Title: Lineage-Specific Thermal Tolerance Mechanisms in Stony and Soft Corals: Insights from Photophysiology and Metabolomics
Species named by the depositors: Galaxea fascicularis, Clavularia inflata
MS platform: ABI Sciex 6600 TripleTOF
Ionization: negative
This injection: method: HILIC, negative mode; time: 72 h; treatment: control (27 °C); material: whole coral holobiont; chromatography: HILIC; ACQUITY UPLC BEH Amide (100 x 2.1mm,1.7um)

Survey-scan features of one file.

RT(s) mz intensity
335 448.191 2.6e3
335 618.295 2.0e3
335 179.056 2.0e3
335 499.322 1.8e3
336 153.066 4.5e3
336 544.270 3.0e3
337 515.319 3.0e4
337 539.329 6.5e3
337 718.250 3.3e3
337 135.030 3.1e3
337 322.091 2.2e3
337 475.214 2.1e3
337 303.131 1.9e3
338 299.087 1.2e4
338 88.040 1.1e4
338 130.062 9.3e3
338 168.017 4.0e3
338 483.192 3.1e3
338 344.181 2.0e3
338 283.113 1.3e4
338 212.054 2.7e3
338 472.242 2.7e3
338 152.036 2.7e3
339 600.370 3.4e3
339 397.011 3.3e3
339 227.104 2.9e3
339 404.178 2.8e3
339 530.258 2.4e3
339 415.120 2.0e3
340 165.019 2.2e4
340 121.029 1.3e4
340 556.345 8.7e3
340 232.046 2.0e4
340 259.130 2.0e4
340 374.169 2.8e3
340 323.037 2.6e3
341 444.280 2.7e3
341 459.218 2.4e3
341 177.040 2.2e3
341 61.989 1.4e4
342 372.188 7.4e3
342 194.905 2.0e3
343 76.970 8.1e3
344 489.230 6.7e3
344 414.270 6.3e3
344 360.153 5.9e3
344 259.012 4.4e3
345 337.905 6.9e3
345 157.098 4.3e3
345 187.108 4.2e3
345 683.408 3.0e3
345 243.018 2.2e3
345 146.082 8.6e3
345 157.062 7.7e3
345 220.119 7.1e3
345 101.024 1.9e3
346 186.088 1.3e4
346 184.109 6.7e3
346 168.077 3.3e3
346 195.050 2.7e3
346 118.050 2.2e3
346 160.097 1.9e3
346 222.098 1.8e3
346 428.286 4.5e3
346 505.208 3.8e3
346 430.193 1.9e3
347 196.108 4.2e3
347 258.182 4.1e3
347 285.029 3.5e3
347 330.166 3.2e3
347 93.045 2.8e3
347 137.035 2.5e3
347 445.211 2.3e3
347 613.236 2.3e3
348 218.030 6.0e3
348 421.170 4.6e3
348 407.156 2.6e3
348 60.993 7.1e3
348 185.056 6.6e3
348 429.207 2.0e3
349 295.006 3.0e4
349 149.072 4.7e3
349 225.088 3.2e3
349 179.979 2.8e3
349 629.360 2.5e3
349 114.056 2.1e3
349 624.407 2.1e3
350 938.568 2.0e3
350 339.035 5.5e3
350 316.052 2.9e3
351 339.903 3.0e3
351 516.241 2.7e3
351 158.045 1.1e4
351 642.345 9.8e3
351 265.147 8.9e3
351 401.203 2.5e3
351 641.398 2.4e3
352 602.349 4.4e3
352 194.906 4.0e3
352 302.073 2.4e3
352 157.123 2.2e3
353 404.104 2.8e4
353 116.930 5.8e3
353 335.061 1.8e3
353 401.129 6.4e3
353 222.914 2.4e3
354 423.111 4.2e3
354 264.925 2.1e3
355 122.967 9.3e3
355 166.957 3.8e3
355 240.964 3.3e3
355 100.985 3.1e3
355 310.934 3.5e4
355 294.903 3.4e4
355 228.931 3.2e4
355 376.905 3.1e4
355 400.866 2.9e4
355 334.896 2.1e4
355 416.898 2.1e4
355 612.795 1.7e4
355 440.859 1.5e4
355 506.830 1.2e4
355 824.723 1.2e4
355 522.861 1.1e4
355 930.688 7.4e3
355 840.754 6.7e3
355 652.787 5.2e3
355 354.921 4.5e3
355 988.728 3.8e3
355 1012.693 3.7e3
355 906.726 3.0e3
355 176.983 2.6e3
355 162.960 2.4e3
355 256.995 2.4e3
355 322.967 2.3e3
355 1004.756 2.3e3
355 1158.647 2.1e3
355 241.018 2.0e3
355 306.989 2.0e3
356 458.907 3.1e4
356 564.872 1.8e4
356 498.899 1.8e4
356 164.978 1.8e4
356 482.869 1.8e4
356 588.833 1.1e4
356 670.838 1.1e4
356 628.826 7.7e3
356 694.798 6.8e3
356 882.764 6.7e3
356 710.831 6.3e3
356 776.800 5.9e3
356 470.993 5.1e3
356 734.790 4.9e3
356 287.976 4.8e3
356 800.764 4.3e3
356 323.021 4.0e3
356 898.793 3.9e3
356 486.972 3.9e3
356 405.020 3.4e3
356 144.975 3.4e3
356 338.998 2.9e3
356 421.000 2.5e3
356 444.962 2.0e3
356 474.939 4.0e4
356 540.911 3.1e4
356 646.875 2.1e4
356 580.903 1.9e4
356 604.864 1.2e4
356 283.028 1.1e4
356 369.978 1.0e4
356 686.867 1.0e4
356 752.842 9.6e3
356 435.950 7.4e3
356 940.804 5.4e3
356 552.997 5.0e3
356 858.802 4.4e3
356 452.982 3.2e3
356 323.019 3.1e3
356 816.793 3.0e3
356 510.985 1.9e3
357 810.879 2.8e4
357 662.905 2.5e4
357 728.878 2.5e4
357 247.984 1.4e4
357 850.874 1.3e4
357 916.846 1.1e4
357 768.869 1.1e4
357 517.951 1.0e4
357 569.929 9.7e3
357 834.841 9.1e3
357 642.906 8.3e3
357 299.005 6.4e3
357 675.892 5.8e3
357 623.914 5.8e3
357 1022.808 5.5e3
357 777.893 5.4e3
357 1104.808 5.3e3
357 874.838 5.0e3
357 601.911 4.7e3
357 956.837 4.5e3
